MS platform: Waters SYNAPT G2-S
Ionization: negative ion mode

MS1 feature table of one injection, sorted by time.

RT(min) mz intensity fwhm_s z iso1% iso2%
5.96 453.179 1.2e3 3 - - -
5.96 281.104 6.8e2 8 - - -
5.96 371.115 6.6e2 4 - - -
5.96 395.030 4.1e2 35 - - -
5.96 397.190 3.9e2 12 - - -
5.96 411.170 3.4e2 5 - - -
5.98 198.114 3.8e3 8 - - -
5.98 481.164 2.8e3 4 - - -
5.98 404.175 2.6e3 11 - - -
5.98 570.237 2.5e3 3 - - -
5.98 299.056 2.5e3 4 - - -
5.98 291.146 2.1e3 4 - - -
5.98 240.125 1.7e3 5 - - -
5.98 267.125 1.4e3 7 - - -
5.98 137.024 1.2e3 10 - - -
5.98 390.196 1.1e3 5 1 31 -
5.98 359.137 8.2e2 8 - - -
5.98 306.997 7.9e2 11 - - -
5.98 526.040 4.3e2 18 - - -
5.98 535.279 4.2e2 4 - - -
5.98 409.150 3.6e2 13 - - -
5.98 325.092 3.4e2 7 - - -
5.99 155.108 2.5e3 5 - - -
5.99 403.163 2.4e3 4 - - -
5.99 821.374 1.4e3 5 - - -
5.99 401.184 7.9e2 8 - - -
5.99 306.995 7.1e2 17 - - -
5.99 477.137 6.1e2 8 - - -
5.99 973.193 4.2e2 18 - - -
6.01 199.134 5.2e3 9 - - -
6.01 340.041 1.3e3 9 - - -
6.01 285.170 9.6e2 6 - - -
6.01 461.110 9.0e2 3 - - -
6.01 456.989 8.7e2 9 - - -
6.01 267.160 7.5e2 4 - - -
6.01 379.176 4.8e2 9 - - -
6.01 297.138 4.7e2 20 - - -
6.01 297.170 3.9e2 7 - - -
6.03 463.126 6.0e3 5 1 26 -
6.03 285.081 2.9e3 8 1 18 -
6.03 281.140 2.4e3 10 1 18 -
6.03 349.166 1.9e3 13 1 25 -
6.03 200.130 1.8e3 9 - - -
6.03 332.118 1.8e3 5 - - -
6.03 378.161 1.7e3 9 1 24 -
6.03 525.036 1.4e3 34 - - -
6.03 415.197 1.3e3 5 - - -
6.03 463.161 1.3e3 3 - - -
6.03 284.151 1.3e3 3 - - -
6.03 343.177 1.2e3 6 - - -
6.03 282.136 1.2e3 7 - - -
6.03 451.221 1.1e3 5 - - -
6.03 321.092 1.1e3 7 - - -
6.03 199.098 1.0e3 7 - - -
6.03 379.087 9.7e2 5 - - -
6.03 353.034 6.2e2 12 - - -
6.03 543.045 6.1e2 8 - - -
6.03 343.213 5.9e2 13 - - -
6.03 181.053 5.8e2 9 - - -
6.03 395.046 5.6e2 8 - - -
6.03 446.248 4.8e2 10 - - -
6.03 194.927 4.6e2 6 - - -
6.03 423.078 4.2e2 10 - - -
6.03 257.049 3.8e2 27 - - -
6.03 367.013 3.8e2 8 - - -
6.03 797.158 3.6e2 17 - - -
6.03 203.083 3.4e2 13 - - -
6.04 388.181 2.9e3 5 - - -
6.04 364.181 2.5e3 5 - - -
6.04 431.230 2.1e3 5 - - -
6.04 411.203 1.7e3 4 - - -
6.04 275.006 1.5e3 10 - - -
6.04 367.177 1.2e3 6 1 38 -
6.04 250.112 1.1e3 7 - - -
6.04 273.171 9.7e2 5 - - -
6.04 341.125 9.3e2 7 - - -
6.04 421.154 9.3e2 7 - - -
6.04 313.167 6.7e2 7 - - -
6.04 527.050 4.5e2 17 - - -
6.04 305.017 4.4e2 8 - - -
6.04 180.913 4.3e2 5 - - -
6.04 355.140 4.2e2 9 - - -
6.04 214.146 3.4e2 12 - - -
6.07 419.229 5.4e3 5 1 25 -
6.07 429.214 2.4e3 12 - - -
6.07 375.202 2.0e3 6 - - -
6.07 351.019 2.0e3 6 - - -
6.07 367.050 1.7e3 6 - - -
6.07 269.140 1.6e3 11 - - -
6.07 509.170 1.6e3 4 - - -
6.07 409.188 1.5e3 5 - - -
6.07 346.134 1.2e3 6 1 34 -
6.07 270.171 9.5e2 7 - - -
6.07 459.225 9.0e2 4 - - -
6.07 271.062 8.9e2 7 - - -
6.07 457.207 8.7e2 7 - - -
6.07 346.171 6.0e2 5 - - -
6.07 487.186 4.6e2 10 - - -
6.07 363.165 4.2e2 6 - - -
6.07 265.145 3.8e2 25 - - -
